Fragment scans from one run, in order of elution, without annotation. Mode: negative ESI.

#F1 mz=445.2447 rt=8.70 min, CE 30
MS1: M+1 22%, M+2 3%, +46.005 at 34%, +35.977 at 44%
96.127[0.01] 104.954[0.06] 112.985[0.02] 151.846[0.01] 208.230[0.01] 231.971[0.01] 239.730[0.01] 360.155[0.16] 361.152[1.00] 401.169[0.01] 407.151[0.01] 429.215[0.50]

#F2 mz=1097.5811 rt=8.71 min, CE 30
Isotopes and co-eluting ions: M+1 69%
104.063[0.14] 112.986[1.00] 155.189[0.14] 297.846[0.15] 325.395[0.14] 377.856[0.15] 408.465[0.20] 499.156[0.14] 759.796[0.18] 891.143[0.16]

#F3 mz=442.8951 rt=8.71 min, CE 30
79.931[0.01] 97.962[0.01] 102.957[0.32] 112.985[0.07] 153.907[0.01] 159.085[0.02] 170.944[0.05] 238.932[0.01] 347.035[0.01] 359.154[1.00] 387.159[0.01] 405.654[0.01] 427.216[0.49]

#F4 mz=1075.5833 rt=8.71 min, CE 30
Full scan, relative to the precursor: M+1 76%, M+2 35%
100.934[1.00] 108.077[0.07] 114.056[0.07] 122.904[0.07] 158.975[0.39] 479.770[0.07] 515.734[0.07] 549.424[0.07] 552.861[0.07] 695.830[0.07] 802.670[0.08]

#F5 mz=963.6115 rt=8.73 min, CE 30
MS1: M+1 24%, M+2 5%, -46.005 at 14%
205.160[0.22] 206.163[0.10] 277.181[0.58] 278.184[0.44] 279.187[0.09] 389.234[0.22] 390.238[0.27] 391.241[0.11] 438.259[0.08] 479.266[0.15] 480.268[0.19] 481.271[0.12] 607.402[0.22] 608.404[0.51] 609.407[0.54] 698.436[0.34] 699.439[0.43] 917.607[1.00]

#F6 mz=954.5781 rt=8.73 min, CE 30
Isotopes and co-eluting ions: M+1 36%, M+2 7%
205.160[0.27] 228.921[0.17] 258.906[0.20] 277.181[0.48] 278.185[0.19] 390.240[0.18] 391.675[0.16] 405.721[0.19] 405.811[0.23] 608.405[0.47] 609.406[0.21] 698.261[0.19] 698.436[0.40] 707.162[0.20] 797.980[0.20] 826.709[0.19] 916.605[1.00]

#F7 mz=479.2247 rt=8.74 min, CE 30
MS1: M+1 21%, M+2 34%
84.964[0.49] 96.960[0.67] 145.812[0.49] 156.056[0.53] 188.189[0.60] 359.154[1.00] 419.155[0.51]

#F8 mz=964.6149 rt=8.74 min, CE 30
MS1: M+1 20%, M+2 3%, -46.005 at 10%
205.160[0.17] 277.181[0.38] 278.184[0.25] 279.187[0.27] 390.241[0.16] 391.240[0.16] 480.272[0.16] 481.271[0.15] 560.244[0.15] 607.400[0.16] 608.404[0.24] 609.407[0.39] 610.412[0.23] 657.432[0.16] 658.437[0.19] 699.441[0.30] 700.442[0.32] 918.610[1.00]

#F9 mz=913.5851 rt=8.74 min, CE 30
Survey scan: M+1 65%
112.985[0.05] 150.146[0.05] 219.897[0.05] 257.155[0.15] 279.818[0.04] 407.944[0.05] 605.386[0.14] 648.304[0.04] 770.674[0.05] 913.584[1.00]

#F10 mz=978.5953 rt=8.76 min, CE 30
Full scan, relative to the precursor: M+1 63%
112.985[1.00] 188.905[0.33] 334.853[0.34] 443.524[0.39] 446.992[0.42] 702.949[0.37] 706.546[0.79] 944.693[0.38]

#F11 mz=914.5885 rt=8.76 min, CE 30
206.758[0.09] 307.343[0.10] 606.388[0.11] 914.587[1.00]

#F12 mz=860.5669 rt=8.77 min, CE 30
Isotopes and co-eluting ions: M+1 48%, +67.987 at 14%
105.871[0.07] 145.142[0.08] 279.233[0.08] 281.249[1.00] 293.212[0.62] 364.679[0.07]

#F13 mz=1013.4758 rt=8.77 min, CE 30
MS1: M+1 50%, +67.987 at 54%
152.996[1.00] 164.802[0.11] 279.232[0.21] 357.818[0.12] 406.876[0.14] 471.318[0.12] 533.935[0.13] 591.210[0.67] 732.915[0.12] 862.048[0.12] 893.124[0.12] 902.047[0.13] 945.492[0.67] 950.856[0.14]

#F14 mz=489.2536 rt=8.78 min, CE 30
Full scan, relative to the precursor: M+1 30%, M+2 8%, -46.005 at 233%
359.154[1.00] 427.216[0.56] 443.247[0.07]

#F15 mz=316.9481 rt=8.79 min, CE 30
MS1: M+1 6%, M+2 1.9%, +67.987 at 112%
112.985[1.00]

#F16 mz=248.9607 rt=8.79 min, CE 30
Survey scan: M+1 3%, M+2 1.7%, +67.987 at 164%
101.478[0.03] 112.986[1.00] 133.076[0.03] 173.484[0.11]

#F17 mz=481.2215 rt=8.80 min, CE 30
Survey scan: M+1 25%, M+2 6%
102.028[0.76] 156.895[0.77] 272.996[0.76] 407.423[0.89] 407.457[0.87] 409.311[1.00]

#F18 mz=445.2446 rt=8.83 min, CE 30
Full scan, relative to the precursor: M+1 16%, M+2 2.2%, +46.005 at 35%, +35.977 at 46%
102.957[0.04] 104.954[0.21] 112.985[0.04] 115.977[0.03] 191.961[0.03] 193.194[0.04] 195.128[0.03] 223.231[0.03] 309.280[0.09] 360.154[0.15] 361.152[1.00] 419.828[0.03] 429.215[0.60]

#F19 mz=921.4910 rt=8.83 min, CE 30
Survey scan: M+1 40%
78.959[0.07] 127.970[0.07] 139.849[0.06] 148.806[0.06] 148.815[0.13] 148.823[0.19] 148.833[0.31] 148.842[0.16] 148.850[0.13] 148.859[0.09] 152.996[1.00] 171.006[0.07] 241.797[0.06] 284.821[0.06] 408.658[0.06] 431.220[0.09] 433.235[0.10] 780.789[0.06]

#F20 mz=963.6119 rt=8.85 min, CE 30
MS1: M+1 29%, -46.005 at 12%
159.858[0.15] 200.035[0.14] 205.160[0.21] 277.181[0.50] 278.185[0.46] 389.236[0.23] 390.236[0.32] 405.297[0.16] 405.970[0.19] 479.263[0.18] 480.267[0.31] 607.398[0.28] 608.403[0.57] 609.408[0.66] 698.438[0.27] 699.438[0.47] 707.686[0.17] 917.607[1.00]

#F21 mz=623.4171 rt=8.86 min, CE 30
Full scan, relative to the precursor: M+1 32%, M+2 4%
79.957[0.07] 112.986[0.08] 211.257[0.07] 249.763[0.07] 339.327[0.20] 368.225[0.08] 409.863[0.09] 436.890[0.06] 555.337[1.00] 613.688[0.07]

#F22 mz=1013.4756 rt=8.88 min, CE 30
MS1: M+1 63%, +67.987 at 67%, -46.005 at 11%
96.133[0.15] 132.929[0.17] 134.902[0.14] 135.872[0.17] 138.132[0.13] 141.872[0.13] 152.996[0.70] 180.943[0.16] 181.131[0.13] 204.120[0.15] 243.975[0.15] 279.234[0.15] 591.213[0.67] 623.639[0.17] 945.488[1.00]

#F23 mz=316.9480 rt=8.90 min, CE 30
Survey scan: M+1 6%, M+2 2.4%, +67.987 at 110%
112.985[1.00]

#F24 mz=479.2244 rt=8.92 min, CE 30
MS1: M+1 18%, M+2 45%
79.064[0.57] 96.960[0.65] 139.007[1.00] 154.909[0.54] 160.148[0.56] 184.882[0.55] 340.333[0.71] 392.247[0.64] 409.420[0.71] 469.074[0.78]

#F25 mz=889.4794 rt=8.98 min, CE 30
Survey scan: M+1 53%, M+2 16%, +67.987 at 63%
127.051[0.04] 145.062[0.08] 174.159[0.03] 191.032[0.03] 256.716[0.03] 279.232[0.04] 373.033[0.03] 405.275[0.04] 414.935[0.03] 445.267[0.07] 685.448[0.04] 685.517[1.00]

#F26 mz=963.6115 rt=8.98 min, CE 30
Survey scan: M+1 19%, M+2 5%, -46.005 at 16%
145.924[0.30] 205.160[0.27] 217.920[0.25] 223.215[0.23] 277.181[1.00] 391.679[0.32] 413.167[0.27] 480.266[0.31] 521.767[0.30] 537.236[0.30] 607.399[0.37] 608.405[0.69] 609.405[0.44] 717.694[0.29] 917.606[0.83]

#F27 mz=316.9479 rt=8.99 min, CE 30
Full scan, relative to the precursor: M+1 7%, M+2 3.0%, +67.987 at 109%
112.986[1.00]

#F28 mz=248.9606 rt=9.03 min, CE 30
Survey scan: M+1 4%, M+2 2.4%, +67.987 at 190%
112.985[1.00] 205.819[0.03] 207.004[0.03]

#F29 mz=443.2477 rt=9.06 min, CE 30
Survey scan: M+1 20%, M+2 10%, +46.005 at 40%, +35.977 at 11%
80.897[0.01] 102.957[0.29] 112.985[0.04] 113.126[0.02] 152.963[0.01] 161.919[0.01] 162.973[0.01] 170.944[0.02] 237.749[0.02] 359.154[1.00] 407.368[0.02] 427.216[0.44]

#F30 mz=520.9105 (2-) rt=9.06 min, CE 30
87.233[0.01] 94.046[0.01] 112.986[1.00] 173.489[0.17] 180.973[0.36] 190.315[0.01] 210.655[0.02] 248.961[0.57] 305.312[0.01] 316.948[0.05] 319.299[0.01] 351.478[0.02] 405.690[0.02] 584.832[0.02] 736.734[0.02] 779.443[0.02]

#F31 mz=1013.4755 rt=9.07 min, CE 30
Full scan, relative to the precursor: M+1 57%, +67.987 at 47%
108.036[0.19] 116.154[0.19] 140.136[0.19] 148.809[0.30] 148.816[0.49] 148.824[0.46] 148.833[1.00] 148.842[0.53] 148.850[0.45] 148.858[0.36] 152.995[0.52] 188.083[0.18] 573.953[0.20] 591.213[0.51] 628.081[0.21] 652.321[0.25] 945.489[0.88] 1008.170[0.23]

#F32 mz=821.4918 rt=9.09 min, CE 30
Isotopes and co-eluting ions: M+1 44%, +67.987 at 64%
127.051[0.05] 145.062[0.04] 256.816[0.02] 279.233[0.06] 280.319[0.03] 405.276[0.03] 632.830[0.03] 667.504[0.04] 685.517[1.00]

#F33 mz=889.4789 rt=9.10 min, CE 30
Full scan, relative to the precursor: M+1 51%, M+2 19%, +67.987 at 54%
112.986[0.04] 123.049[0.04] 142.064[0.04] 145.061[0.04] 197.856[0.04] 204.858[0.04] 280.302[0.04] 409.247[0.04] 409.341[0.04] 415.018[0.04] 466.216[0.04] 471.687[0.04] 547.020[0.05] 658.184[0.06] 667.508[0.05] 685.517[1.00] 814.192[0.05] 871.931[0.04]

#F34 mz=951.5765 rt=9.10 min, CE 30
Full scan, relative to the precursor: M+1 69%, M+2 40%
106.903[0.70] 121.986[0.77] 274.086[0.80] 405.317[0.82] 487.908[0.82] 677.412[1.00] 837.412[0.99]

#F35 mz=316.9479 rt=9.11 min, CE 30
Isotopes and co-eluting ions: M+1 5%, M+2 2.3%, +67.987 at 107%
112.986[1.00] 126.905[0.01]

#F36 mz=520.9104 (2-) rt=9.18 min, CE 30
112.986[1.00] 126.202[0.01] 129.970[0.01] 158.031[0.01] 160.416[0.01] 163.975[0.01] 173.486[0.07] 180.973[0.36] 196.471[0.01] 214.766[0.01] 235.155[0.01] 244.118[0.01] 248.961[0.58] 316.948[0.06] 337.776[0.01] 407.329[0.02] 487.584[0.02] 541.328[0.01]

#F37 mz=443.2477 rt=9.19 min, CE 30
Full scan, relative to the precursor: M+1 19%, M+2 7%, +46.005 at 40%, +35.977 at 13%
97.954[0.03] 102.957[0.73] 112.986[0.16] 113.010[0.03] 170.944[0.06] 237.741[0.03] 238.931[0.04] 286.048[0.03] 286.771[0.03] 336.364[0.03] 359.154[1.00] 405.789[0.03] 409.974[0.03] 427.216[0.40]

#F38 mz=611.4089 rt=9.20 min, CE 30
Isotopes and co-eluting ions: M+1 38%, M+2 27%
108.071[0.22] 127.169[0.24] 148.813[0.43] 148.821[0.60] 148.829[1.00] 148.838[0.76] 148.846[0.71] 148.854[0.39] 148.863[0.27] 260.030[0.25] 282.099[0.27] 296.775[0.23] 384.346[0.24] 460.156[0.25] 554.537[0.28] 576.480[0.23]

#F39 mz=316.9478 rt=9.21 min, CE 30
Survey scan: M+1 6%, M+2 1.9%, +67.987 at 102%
112.985[1.00] 173.490[0.05]

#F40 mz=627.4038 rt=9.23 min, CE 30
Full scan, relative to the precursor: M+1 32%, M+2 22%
114.914[0.31] 147.856[0.26] 148.806[0.32] 148.836[1.00] 149.918[0.33] 187.854[0.29] 436.734[0.29] 472.381[0.27]

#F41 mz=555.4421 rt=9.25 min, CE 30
79.957[0.06] 89.892[0.02] 112.053[0.02] 121.849[0.02] 191.095[0.02] 255.869[0.02] 325.014[0.02] 339.327[1.00] 339.350[0.04] 397.150[0.02] 406.970[0.02] 439.400[0.02] 459.085[0.02] 462.377[0.02] 475.381[0.03] 493.442[0.05] 537.431[0.08] 555.441[0.53]

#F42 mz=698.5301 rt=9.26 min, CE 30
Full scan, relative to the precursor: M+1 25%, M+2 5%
165.975[0.43] 203.031[0.38] 282.252[0.47] 409.440[0.48] 418.452[0.42] 494.340[1.00]

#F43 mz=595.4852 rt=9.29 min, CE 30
171.102[0.10] 203.234[0.05] 211.133[0.06] 281.249[0.81] 282.253[0.31] 283.254[0.11] 294.216[0.05] 311.223[0.23] 312.227[0.45] 313.240[1.00] 321.244[0.05] 329.234[0.05] 331.249[0.15] 433.358[0.06] 445.230[0.06] 488.116[0.05] 558.505[0.06] 595.494[0.15]

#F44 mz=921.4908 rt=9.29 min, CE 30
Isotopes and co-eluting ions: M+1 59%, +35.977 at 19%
111.042[0.07] 148.816[0.13] 148.821[0.11] 148.827[0.12] 148.834[0.37] 148.840[0.12] 148.845[0.13] 148.851[0.08] 152.996[1.00] 190.980[0.07] 193.046[0.08] 277.217[0.09] 279.233[0.08] 415.084[0.09] 431.220[0.13] 433.236[0.10] 455.759[0.08] 691.709[0.09]

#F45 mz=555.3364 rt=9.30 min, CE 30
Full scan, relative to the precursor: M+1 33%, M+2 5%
79.957[0.03] 91.084[0.01] 215.002[0.01] 224.224[0.01] 268.765[0.01] 321.182[0.01] 339.327[0.37] 350.844[0.01] 372.947[0.01] 389.158[0.01] 475.376[0.01] 493.442[0.01] 537.432[0.01] 555.336[1.00]

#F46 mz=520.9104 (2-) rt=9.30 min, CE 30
100.094[0.01] 112.986[1.00] 131.257[0.01] 145.036[0.01] 173.483[0.05] 173.492[0.06] 180.973[0.39] 248.961[0.61] 299.668[0.01] 316.947[0.06] 331.578[0.01] 340.140[0.01] 363.084[0.01] 397.059[0.01] 406.026[0.01] 506.447[0.01] 722.112[0.02] 1021.813[0.01]

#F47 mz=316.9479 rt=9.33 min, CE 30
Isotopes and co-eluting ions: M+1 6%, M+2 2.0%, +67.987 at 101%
112.985[1.00]

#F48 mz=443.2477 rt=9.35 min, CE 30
102.957[1.00] 112.985[0.19] 123.982[0.04] 148.809[0.05] 148.821[0.08] 148.826[0.08] 148.832[0.23] 148.839[0.08] 148.845[0.06] 148.850[0.05] 148.912[0.04] 170.944[0.08] 238.932[0.05] 281.018[0.04] 342.650[0.04] 344.956[0.05] 359.153[0.51] 427.217[0.26]

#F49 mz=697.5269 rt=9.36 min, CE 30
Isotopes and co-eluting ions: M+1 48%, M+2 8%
106.004[0.12] 140.012[0.21] 205.104[0.12] 211.752[0.10] 255.233[0.10] 279.232[0.17] 281.249[0.69] 297.244[0.14] 390.315[0.12] 441.287[0.48] 459.296[0.39] 493.337[0.68] 587.139[0.12] 629.467[1.00] 661.516[0.14]

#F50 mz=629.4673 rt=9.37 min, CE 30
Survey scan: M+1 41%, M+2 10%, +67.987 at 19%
76.929[0.02] 78.959[0.12] 136.825[0.02] 140.012[0.57] 151.181[0.02] 179.820[0.02] 206.194[0.02] 223.249[0.02] 245.302[0.02] 281.248[0.02] 285.992[0.02] 311.223[0.08] 398.863[0.02] 404.485[0.02] 431.353[0.10] 493.338[0.13] 561.719[0.02] 629.467[1.00]

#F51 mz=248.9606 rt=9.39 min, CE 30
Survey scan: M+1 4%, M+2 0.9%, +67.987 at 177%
88.171[0.02] 112.986[1.00] 162.589[0.02] 173.489[0.15] 190.367[0.02] 205.161[0.03]

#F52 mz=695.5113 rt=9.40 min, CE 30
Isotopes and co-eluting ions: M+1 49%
94.918[0.69] 95.956[0.65] 131.874[0.66] 200.233[0.74] 228.899[0.71] 248.045[0.65] 260.897[0.80] 408.704[1.00] 480.338[0.74] 508.397[0.96] 508.444[0.80]

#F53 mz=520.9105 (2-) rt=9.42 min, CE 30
91.428[0.01] 103.800[0.01] 112.986[1.00] 173.483[0.05] 173.492[0.03] 180.973[0.33] 193.227[0.01] 248.961[0.56] 252.550[0.01] 287.062[0.01] 316.948[0.05] 406.792[0.01] 590.761[0.01] 596.903[0.01] 662.230[0.01] 706.775[0.01] 846.995[0.01] 1005.321[0.01]

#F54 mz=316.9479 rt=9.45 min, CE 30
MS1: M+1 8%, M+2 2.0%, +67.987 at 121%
112.985[1.00]

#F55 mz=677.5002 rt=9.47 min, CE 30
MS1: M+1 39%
82.902[0.81] 87.109[0.73] 135.143[0.76] 213.895[0.74] 277.697[0.88] 407.278[1.00]

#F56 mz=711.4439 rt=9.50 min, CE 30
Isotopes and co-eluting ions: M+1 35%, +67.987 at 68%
112.986[0.91] 277.217[0.12] 279.233[0.91] 295.228[1.00] 300.671[0.12] 313.239[0.16] 575.469[0.41] 597.451[0.63] 705.626[0.10]

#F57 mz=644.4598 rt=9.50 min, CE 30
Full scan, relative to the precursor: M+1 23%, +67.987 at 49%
148.814[0.25] 148.823[0.25] 148.831[0.46] 148.840[0.24] 148.849[0.22] 148.856[0.15] 171.102[0.13] 244.969[0.11] 277.217[0.14] 279.233[0.92] 280.236[0.56] 281.133[0.10] 295.228[1.00] 296.231[0.86] 313.239[0.15] 455.989[0.11] 576.472[0.20] 598.455[0.50]

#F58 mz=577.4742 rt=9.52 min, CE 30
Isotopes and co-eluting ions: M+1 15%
171.102[0.11] 277.217[0.07] 278.220[0.14] 279.234[0.99] 280.236[1.00] 281.239[0.59] 295.228[0.46] 296.231[0.70] 297.234[0.30] 297.243[0.28] 313.239[0.07] 314.242[0.17] 315.243[0.11] 389.833[0.05] 406.286[0.06] 406.314[0.07] 535.128[0.05] 577.479[0.12]

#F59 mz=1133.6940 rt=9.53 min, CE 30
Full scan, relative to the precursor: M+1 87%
150.112[0.10] 253.747[0.13] 257.155[1.00] 525.501[0.12] 615.356[0.18] 625.240[0.13] 756.250[0.12] 875.533[0.15] 965.807[0.13] 1102.319[0.14] 1133.681[0.13]

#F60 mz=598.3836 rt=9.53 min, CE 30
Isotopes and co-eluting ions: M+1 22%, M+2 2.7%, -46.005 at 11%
81.971[0.07] 93.902[0.08] 111.019[0.08] 134.035[0.08] 174.110[0.08] 179.035[0.14] 193.050[0.07] 195.030[0.98] 196.033[0.36] 300.278[0.08] 402.973[0.08] 420.357[0.12] 487.279[0.08] 598.383[1.00]

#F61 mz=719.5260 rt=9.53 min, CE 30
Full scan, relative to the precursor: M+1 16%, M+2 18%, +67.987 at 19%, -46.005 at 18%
103.885[0.03] 120.024[0.04] 148.809[0.05] 148.815[0.05] 148.821[0.06] 148.826[0.05] 148.832[0.20] 148.839[0.08] 148.844[0.08] 148.850[0.06] 153.180[0.04] 168.043[0.21] 169.046[0.06] 265.062[0.04] 657.496[0.06] 658.501[0.11] 659.505[1.00]

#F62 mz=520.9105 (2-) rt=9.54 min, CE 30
76.142[0.01] 79.248[0.02] 97.858[0.02] 110.172[0.01] 112.986[1.00] 173.483[0.08] 173.492[0.09] 180.973[0.36] 197.081[0.02] 204.908[0.02] 214.911[0.02] 248.961[0.62] 266.995[0.02] 316.948[0.06] 382.624[0.02] 478.704[0.02] 1035.468[0.02]

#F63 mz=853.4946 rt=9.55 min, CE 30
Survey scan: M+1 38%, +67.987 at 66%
84.091[0.10] 112.986[1.00] 115.157[0.08] 147.138[0.08] 157.012[0.08] 354.424[0.10] 510.753[0.09] 548.227[0.10] 657.500[0.22] 683.670[0.10]

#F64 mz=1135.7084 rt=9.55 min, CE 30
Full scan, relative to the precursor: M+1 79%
81.872[0.05] 205.160[0.22] 257.155[0.10] 293.988[0.05] 307.154[0.10] 397.187[0.15] 439.197[0.11] 479.266[0.07] 521.276[0.12] 567.334[0.17] 615.354[0.63] 657.365[0.40] 669.364[0.12] 761.605[0.06] 875.532[1.00] 908.943[0.06] 917.541[0.30] 1135.711[0.81]

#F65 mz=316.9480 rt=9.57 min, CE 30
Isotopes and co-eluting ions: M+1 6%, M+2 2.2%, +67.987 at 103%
112.986[1.00]

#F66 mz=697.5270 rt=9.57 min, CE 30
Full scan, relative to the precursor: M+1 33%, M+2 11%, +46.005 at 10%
77.962[0.28] 140.019[0.25] 142.016[0.27] 180.214[0.31] 224.880[0.30] 255.080[0.31] 281.249[0.68] 299.780[0.35] 352.795[0.30] 382.095[0.31] 393.319[0.35] 421.274[0.31] 434.028[0.31] 441.285[0.42] 459.297[0.43] 493.336[1.00] 527.054[0.32] 629.467[0.83]

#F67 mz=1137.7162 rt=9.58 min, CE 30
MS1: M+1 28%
141.862[0.24] 190.008[0.27] 218.022[0.31] 232.080[0.25] 356.770[0.28] 422.437[0.27] 435.398[0.29] 616.360[0.44] 876.534[0.55] 877.536[0.91] 1137.720[1.00]

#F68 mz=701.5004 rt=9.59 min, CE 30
128.097[0.09] 139.113[0.08] 151.040[0.98] 161.095[0.07] 255.234[0.36] 277.182[0.33] 347.224[0.29] 395.244[0.11] 406.678[0.11] 406.708[0.10] 406.738[0.10] 437.255[0.62] 445.260[0.16] 461.354[0.10] 522.811[0.09] 655.422[1.00]

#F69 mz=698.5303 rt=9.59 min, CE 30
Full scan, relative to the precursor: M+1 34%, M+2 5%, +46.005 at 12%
118.851[0.70] 179.927[0.79] 406.439[0.85] 629.067[1.00] 631.999[0.88]

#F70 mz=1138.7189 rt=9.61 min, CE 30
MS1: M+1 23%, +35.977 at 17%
102.065[0.62] 146.042[0.68] 176.222[0.68] 292.119[0.59] 352.683[0.69] 386.029[0.68] 386.334[0.70] 406.359[1.00] 436.871[0.60] 484.217[0.65] 516.164[0.66] 528.721[0.64] 1112.842[0.74]

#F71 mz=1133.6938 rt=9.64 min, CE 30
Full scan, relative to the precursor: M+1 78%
117.879[0.11] 151.037[0.12] 257.155[0.24] 287.752[0.12] 305.240[0.10] 765.809[0.12] 780.040[0.11] 875.537[0.17] 1021.074[0.12] 1133.695[1.00]

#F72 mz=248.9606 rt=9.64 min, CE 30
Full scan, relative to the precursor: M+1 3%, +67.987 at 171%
82.461[0.03] 94.913[0.03] 103.805[0.03] 110.578[0.03] 112.986[1.00] 131.896[0.03] 152.464[0.03] 173.483[0.08] 173.492[0.13] 195.448[0.03]

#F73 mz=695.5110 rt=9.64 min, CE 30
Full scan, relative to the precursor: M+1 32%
78.893[0.51] 109.048[0.51] 111.841[0.49] 151.003[0.54] 162.025[0.48] 177.173[0.50] 281.248[1.00] 304.666[0.60] 358.177[0.60]

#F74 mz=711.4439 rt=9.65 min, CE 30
112.986[0.44] 123.007[0.09] 251.202[0.15] 253.218[0.33] 254.221[0.28] 267.157[0.09] 277.217[1.00] 278.221[0.69] 279.234[0.66] 280.237[0.15] 295.228[0.42] 313.238[0.09] 384.033[0.08] 575.470[0.13] 597.450[0.21] 604.817[0.08] 614.529[0.09]

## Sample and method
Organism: Helicoverpa armigera
MS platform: Thermo Fusion Tribrid Orbitrap
Preparation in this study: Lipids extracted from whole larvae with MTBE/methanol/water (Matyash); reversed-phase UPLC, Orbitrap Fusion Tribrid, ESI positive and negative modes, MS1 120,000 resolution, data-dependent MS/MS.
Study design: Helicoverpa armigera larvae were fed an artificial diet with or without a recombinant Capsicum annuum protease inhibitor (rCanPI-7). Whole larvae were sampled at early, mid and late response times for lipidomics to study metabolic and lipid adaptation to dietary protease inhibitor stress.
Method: negative mode
Treatment: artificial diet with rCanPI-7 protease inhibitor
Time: late response (48 h)
Medium: artificial diet
Material: whole larvae
Study: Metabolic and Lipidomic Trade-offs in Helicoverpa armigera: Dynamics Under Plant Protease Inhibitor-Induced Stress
